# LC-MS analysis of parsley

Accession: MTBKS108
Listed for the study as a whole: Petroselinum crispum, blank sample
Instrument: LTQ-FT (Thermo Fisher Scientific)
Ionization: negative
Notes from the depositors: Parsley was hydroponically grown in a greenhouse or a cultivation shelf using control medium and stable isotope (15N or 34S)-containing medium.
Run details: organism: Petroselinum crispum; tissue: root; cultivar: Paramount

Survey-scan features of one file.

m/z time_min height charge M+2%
663.213 34.38 8.9e5 - -
417.140 34.38 1.1e5 1 -
727.208 34.42 8.8e4 - -
664.217 34.54 2.1e5 1 -
299.077 34.66 4.0e5 - -
599.161 34.66 4.0e5 1 4
727.208 34.76 1.3e5 1 7
417.103 34.83 1.3e6 1 1
835.215 34.83 1.4e5 1 7
299.077 34.87 4.1e5 1 -
717.188 34.87 1.3e5 1 6
623.219 34.87 8.1e4 1 7
323.135 34.87 7.7e4 1 -
665.229 35.05 3.0e6 1 -
1083.342 35.13 1.2e5 1 19
667.235 35.21 1.4e5 1 -
713.230 35.21 8.2e4 1 7
293.124 35.50 9.6e4 1 2
663.213 35.57 7.2e5 1 -
425.166 35.57 5.2e5 1 1
379.161 35.57 9.3e4 1 -
461.166 35.61 8.7e4 1 3
515.234 35.90 1.0e5 1 4
483.208 36.01 4.4e5 1 3
457.135 36.05 4.8e5 1 1
783.235 36.09 8.8e4 1 8
651.192 36.16 5.9e5 1 5
325.093 36.16 4.0e5 1 2
371.098 36.16 3.6e5 1 1
809.308 36.16 1.1e5 - -
609.146 36.20 1.3e5 1 4
749.213 36.28 2.7e5 1 7
663.213 36.31 2.6e5 1 5
639.156 36.61 1.4e5 1 6
685.161 36.65 3.1e5 1 5
661.198 36.68 9.4e4 1 -
751.228 36.82 8.1e5 1 6
593.150 36.86 8.9e5 1 4
603.193 36.94 9.2e4 1 -
353.088 37.01 9.7e4 1 -
507.208 37.09 9.2e4 1 -
519.172 37.19 1.2e5 1 -
447.150 37.26 1.8e6 1 1
749.213 37.26 4.1e5 1 6
401.145 37.26 4.1e5 1 1
765.244 37.26 2.0e5 1 8
565.250 37.34 1.8e5 1 4
517.156 37.42 2.5e5 1 2
509.224 37.59 7.8e4 - -
459.151 37.63 2.3e5 1 2
363.092 37.63 1.6e5 1 -
563.235 37.63 9.0e4 1 -
515.141 37.67 1.1e5 1 -
559.167 37.67 8.0e4 1 4
583.202 37.71 1.5e6 1 3
771.198 37.82 3.5e5 1 7
741.245 37.86 2.1e5 1 6
799.230 37.94 9.5e4 1 9
547.167 37.97 1.5e5 1 3
749.214 38.00 8.7e4 1 7
725.156 38.15 2.2e5 1 6
421.137 38.15 1.0e5 1 -
503.177 38.23 6.0e5 1 2
551.177 38.23 2.2e5 1 3
747.198 38.50 8.0e4 1 7
501.161 38.54 3.5e5 1 2
377.182 38.58 1.1e5 1 -
611.162 38.58 1.0e5 1 -
371.098 38.65 9.9e4 1 -
431.192 38.69 1.2e5 1 2
531.135 38.93 2.2e5 1 3
507.208 38.93 1.6e5 1 2
695.146 38.96 8.8e4 1 7
725.156 39.27 1.0e5 1 5
695.218 39.42 2.0e6 1 5
513.125 39.57 8.7e4 1 -
509.224 39.65 2.1e5 1 3
503.177 39.65 1.6e5 1 -
569.209 39.65 9.4e4 1 -
637.161 39.68 1.2e5 1 5
553.192 39.71 3.3e6 1 3
581.151 39.71 5.4e5 1 3
627.156 39.75 6.1e5 1 4
895.289 39.75 1.1e5 1 14
573.219 39.79 1.2e5 1 4
549.183 40.01 1.7e5 1 3
573.183 40.05 1.3e5 1 4
781.240 40.08 2.1e5 1 8
521.166 40.11 8.1e5 1 2
501.209 40.11 1.4e5 1 3
589.177 40.19 2.6e5 1 4
361.150 40.19 1.2e5 1 -
709.198 40.30 1.1e5 1 7
583.130 40.30 1.1e5 1 6
623.198 40.34 9.6e4 1 -
559.167 40.45 1.0e5 1 4
811.193 40.49 1.4e5 1 9
587.161 40.53 3.2e5 1 -
267.087 40.57 1.3e5 - -
637.177 40.61 1.5e5 1 6
267.087 40.73 1.3e5 1 2
629.172 40.77 1.5e5 1 6
583.167 40.77 1.2e5 1 4
589.177 40.77 9.7e4 1 -
613.214 40.77 8.2e4 1 -
877.240 40.81 7.9e4 1 12
461.166 40.84 1.0e5 1 -
757.256 40.89 9.4e4 1 8
439.182 41.04 1.1e5 1 -
579.192 41.18 2.2e6 1 3
905.293 41.18 5.5e5 1 10
371.135 41.18 1.3e5 1 -
533.188 41.18 8.3e4 1 -
597.146 41.22 9.4e4 - -
371.098 41.26 1.0e6 1 1
743.204 41.26 2.8e5 1 7
569.224 41.33 2.4e5 1 4
281.067 41.33 1.0e5 - -
895.325 41.33 8.1e4 1 11
511.240 41.37 1.9e5 1 -
653.172 41.37 1.1e5 1 5
523.219 41.37 1.0e5 1 -
633.167 41.40 1.3e5 1 5
507.208 41.44 2.5e5 1 2
281.067 41.44 1.5e5 1 -
535.167 41.51 2.0e5 1 3
489.161 41.51 1.4e5 1 -
771.235 41.51 8.5e4 1 8
525.161 41.57 3.9e5 1 2
479.156 41.57 9.0e4 1 -
493.192 41.64 2.0e5 1 3
523.203 41.71 1.4e5 1 3
447.151 41.71 8.1e4 1 -
469.135 41.74 2.4e5 1 2
781.219 41.85 4.4e5 1 8
325.093 41.85 2.6e5 1 1
651.193 41.85 8.2e4 1 6
597.182 41.89 4.9e5 1 4
419.192 41.89 1.1e5 1 -
743.277 41.89 8.9e4 1 9
581.188 41.99 1.3e5 1 4
531.172 41.99 1.2e5 1 -
471.151 41.99 1.1e5 1 3
567.136 41.99 7.7e4 1 -
607.130 42.14 6.8e5 1 4
553.193 42.31 1.5e5 1 4
539.140 42.39 3.6e5 1 2
493.135 42.39 1.4e5 1 -
511.239 42.43 5.9e5 1 2
729.224 42.50 2.1e5 1 7
543.172 42.57 1.3e5 1 4
771.198 42.60 1.6e5 1 7
725.192 42.64 3.4e5 1 8
385.114 42.70 1.6e5 1 4
433.170 42.70 1.1e5 1 -
587.198 42.73 2.5e5 1 4
387.093 42.77 1.2e5 1 -
589.177 42.81 2.2e5 1 -
507.208 42.81 1.3e5 1 -
907.290 42.85 7.8e4 1 10
565.192 42.93 6.9e6 1 4
1085.389 42.93 9.4e5 1 21
1139.385 42.97 4.1e5 1 17
619.187 43.01 1.7e6 1 4
803.241 43.12 1.4e5 1 11
423.077 43.16 9.3e4 1 -
639.156 43.20 1.9e5 1 5
741.187 43.42 6.1e5 1 6
695.183 43.42 1.5e5 1 7
619.187 43.50 1.9e6 1 -
1239.388 43.50 1.0e5 1 21
573.183 43.50 9.5e4 1 -
621.203 43.50 9.2e4 1 7
687.229 43.53 1.1e5 1 -
877.277 43.57 4.4e5 1 11
275.067 43.57 3.4e5 1 -
895.262 43.61 3.6e5 1 10
1107.348 43.65 1.5e5 1 21
581.188 43.65 1.1e5 1 4
275.067 43.68 8.0e5 1 -
811.257 43.68 1.1e5 1 10
535.182 43.68 8.8e4 1 -
683.209 43.72 1.8e5 1 5
453.140 43.72 1.1e5 1 -
509.224 43.75 1.9e5 1 -
739.293 43.75 1.7e5 1 7
917.320 43.75 8.7e4 1 14
669.203 43.85 3.3e5 1 5
945.278 43.85 2.0e5 1 12
579.172 43.85 1.4e5 1 6
551.142 43.88 1.4e6 1 3
275.067 43.88 1.1e6 1 1
809.241 43.88 1.4e5 1 6
567.135 44.03 8.9e5 1 3
675.177 44.22 1.6e5 1 6
609.219 44.26 7.7e4 1 8
595.297 44.51 8.3e4 1 -
451.124 44.55 2.9e5 1 1
629.172 44.55 2.3e5 1 5
497.130 44.55 1.3e5 1 -
607.167 44.70 2.1e5 1 5
541.156 44.73 1.3e5 1 4
561.183 44.83 9.0e4 1 4
693.130 44.87 1.5e5 1 7
433.172 44.87 1.3e5 1 -
387.166 44.87 7.7e4 1 -
411.113 44.90 1.0e5 1 -
843.258 44.94 9.7e4 1 13
411.093 44.97 2.4e5 1 -
617.173 44.97 1.2e5 1 6
1137.355 44.97 1.0e5 1 16
367.104 44.97 9.4e4 1 -
705.187 45.04 5.3e6 1 6
1117.291 45.04 2.0e5 1 19
413.145 45.04 1.3e5 1 -
1411.390 45.04 8.1e4 1 31
1175.334 45.08 1.3e5 1 19
575.141 45.08 1.2e5 - -
659.183 45.08 1.0e5 1 -
469.135 45.11 3.6e5 1 -
509.224 45.18 2.0e5 1 3
811.194 45.18 1.7e5 1 10
579.209 45.28 4.1e5 1 4
605.188 45.28 9.0e4 1 -
846.720 45.36 3.1e5 - -
565.147 45.36 1.1e5 - -
847.221 45.36 8.9e4 - -
869.220 45.39 1.3e5 - -
964.838 45.39 8.6e4 - -
962.255 45.39 7.8e4 - -
626.136 45.47 7.4e5 1 6
1169.333 45.47 1.8e5 1 20
1127.286 45.50 3.7e6 1 14
1173.290 45.50 2.7e6 1 19
692.183 45.50 1.6e5 1 -
1163.262 45.50 8.7e4 1 55
599.118 45.54 1.5e5 1 33
517.720 45.54 8.0e4 - -
697.162 45.62 1.8e5 1 -
1127.790 45.66 1.5e6 1 3
843.106 45.66 9.4e4 - -
614.746 45.66 7.7e4 - -
845.215 45.69 2.0e6 2 -
1409.366 45.69 4.7e5 2 -
868.217 45.69 2.9e5 2 -
609.145 45.73 7.7e6 1 3
563.140 45.73 3.9e6 1 -
991.274 45.81 6.1e5 1 16
579.209 45.81 1.5e5 - -
611.198 45.87 9.1e4 1 -
1021.285 46.00 1.0e5 1 16
1157.303 46.07 2.0e5 1 23
1203.307 46.07 1.8e5 1 21
639.156 46.14 3.6e6 1 4
1233.315 46.14 1.3e6 1 21
703.282 46.14 3.6e5 1 6
1187.314 46.14 2.7e5 1 22
593.151 46.18 9.3e5 1 -
656.147 46.18 1.3e5 1 -
687.228 46.57 4.2e6 1 5
1187.313 46.57 7.3e5 1 22
1281.389 46.57 7.1e5 1 29
921.194 46.57 8.5e4 1 12
639.156 46.60 2.8e6 1 4
593.151 46.60 2.0e6 1 4
1233.318 46.60 6.7e5 1 24
656.147 46.60 1.5e5 1 7
1073.375 46.67 1.3e5 1 16
479.214 46.70 2.1e5 1 -
613.214 46.70 1.7e5 1 6
595.167 46.73 9.5e4 1 -
789.225 46.76 2.1e5 1 10
563.177 46.79 1.2e5 1 3
1243.303 46.82 2.1e5 1 24
649.140 46.98 1.0e7 1 5
605.151 46.98 1.6e6 1 3
1299.291 46.98 1.0e6 1 24
974.218 46.98 1.9e5 2 -
541.156 47.02 8.8e5 1 2
1191.309 47.02 2.8e5 1 21
1299.794 47.02 9.3e4 1 -
617.224 47.14 1.0e5 1 6
687.229 47.34 5.3e5 1 7
847.268 47.34 8.5e4 1 -
647.151 47.38 8.4e4 2 -
909.210 47.38 8.0e4 1 14
477.104 47.38 7.9e4 1 -
431.098 47.41 2.1e6 1 1
863.204 47.41 7.7e5 1 12
773.229 47.41 7.2e5 1 9
727.224 47.41 1.5e5 1 9
1159.333 47.41 1.2e5 1 26
735.214 47.47 4.7e5 1 7
898.364 47.51 8.3e4 1 16
1081.249 47.54 2.6e5 1 17
955.325 47.54 1.9e5 1 18
679.152 47.54 9.5e4 1 -
467.214 47.57 3.8e5 1 -
865.195 47.57 1.2e5 2 -
1117.364 47.64 2.5e5 1 22
813.309 47.64 1.4e5 1 12
651.155 47.68 3.3e6 1 4
649.642 47.68 8.8e5 - -
645.093 47.68 4.5e5 1 5
605.151 47.72 3.6e6 1 4
741.204 47.72 9.0e4 1 -
975.721 47.85 7.6e5 1 -
649.140 47.88 1.6e7 1 -
976.223 47.88 2.4e5 1 -
612.651 47.88 8.1e4 - -
1299.793 47.92 1.0e6 1 -
750.211 47.95 8.5e4 - -
1299.233 47.99 1.6e5 - -
614.744 47.99 9.1e4 - -
1299.290 48.02 4.1e6 1 27
843.105 48.02 1.1e5 - -
964.836 48.06 9.3e4 - -
649.125 48.06 9.0e4 - -
517.721 48.09 9.4e4 - -
962.257 48.09 8.5e4 - -
967.429 48.09 8.4e4 - -
562.955 48.09 8.3e4 - -
519.215 48.09 8.0e4 - -
974.214 48.13 3.5e6 2 -
649.642 48.19 7.0e5 - -
627.230 48.23 1.1e5 1 -
527.084 48.31 1.2e5 1 -
989.222 48.39 1.6e5 2 -
1329.303 48.43 2.8e5 1 23
1004.228 48.46 7.7e4 2 -
681.157 48.54 2.1e5 - -
485.167 48.57 1.8e5 1 -
923.299 48.57 8.7e4 1 15
935.263 48.71 1.3e5 1 14
681.166 48.74 2.8e5 1 8
383.135 48.78 1.1e5 1 -
1359.314 48.82 5.7e5 1 30
1107.286 48.82 1.8e5 1 23
679.151 48.86 6.2e6 1 5
635.162 48.86 5.9e5 1 6
691.187 48.98 2.6e5 1 7
677.283 49.01 1.1e5 1 -
571.240 49.08 7.1e5 1 4
731.092 49.16 1.1e6 1 6
713.245 49.16 9.0e4 1 8
1049.331 49.19 7.8e5 1 14
1047.337 49.23 1.1e5 1 -
735.140 49.37 4.9e6 1 7
647.161 49.37 3.7e5 1 6
627.157 49.60 1.5e5 1 4
821.214 49.64 1.8e5 1 11
875.314 49.68 8.2e4 1 11
753.312 49.72 1.7e5 1 11
691.151 49.83 7.8e4 1 -
673.249 49.86 5.5e5 1 6
911.299 49.86 1.4e5 1 13
941.346 49.86 7.8e4 1 18
634.104 49.90 1.2e5 1 -
609.146 49.90 1.1e5 1 -
653.172 49.93 4.9e5 1 5
607.167 49.93 8.9e4 1 -
1125.275 50.00 2.2e5 1 20
1035.204 50.11 1.3e6 1 15
517.098 50.11 1.2e6 1 2
269.046 50.11 2.2e5 1 -
776.152 50.11 1.1e5 2 -
473.109 50.14 6.8e5 1 2
563.104 50.14 4.8e5 1 3
685.214 50.18 3.0e5 1 6
553.214 50.28 1.7e5 1 4
503.083 50.32 1.1e5 1 -
705.203 50.39 3.5e5 1 6
761.229 50.42 1.2e5 1 9
493.229 50.55 3.4e5 1 2
569.188 50.62 1.2e5 1 -
481.229 50.66 8.2e4 1 -
1015.274 50.69 9.2e4 1 17
657.239 50.73 3.0e5 1 5
543.172 50.76 7.5e5 1 2
497.166 50.76 2.8e5 1 2
560.162 50.79 1.3e5 1 3
1021.263 50.79 1.0e5 1 19
549.162 50.79 8.2e4 1 -
761.230 50.83 1.4e5 1 12
1167.395 50.83 1.2e5 1 22
715.224 50.90 2.8e5 1 9
1339.449 50.90 1.0e5 1 35
875.314 51.00 5.8e5 1 9
873.318 51.00 8.8e4 1 -
937.312 51.04 1.3e6 1 12
891.309 51.04 2.1e5 1 16
473.109 51.15 7.8e4 1 -
669.218 51.22 4.5e6 1 6
1127.363 51.22 2.5e5 1 21
1111.368 51.22 1.4e5 1 23
1339.449 51.22 1.1e5 1 36
899.284 51.22 8.4e4 1 14
413.145 51.26 2.8e5 1 -
905.288 51.30 2.4e5 1 12
683.198 51.67 8.1e4 1 -
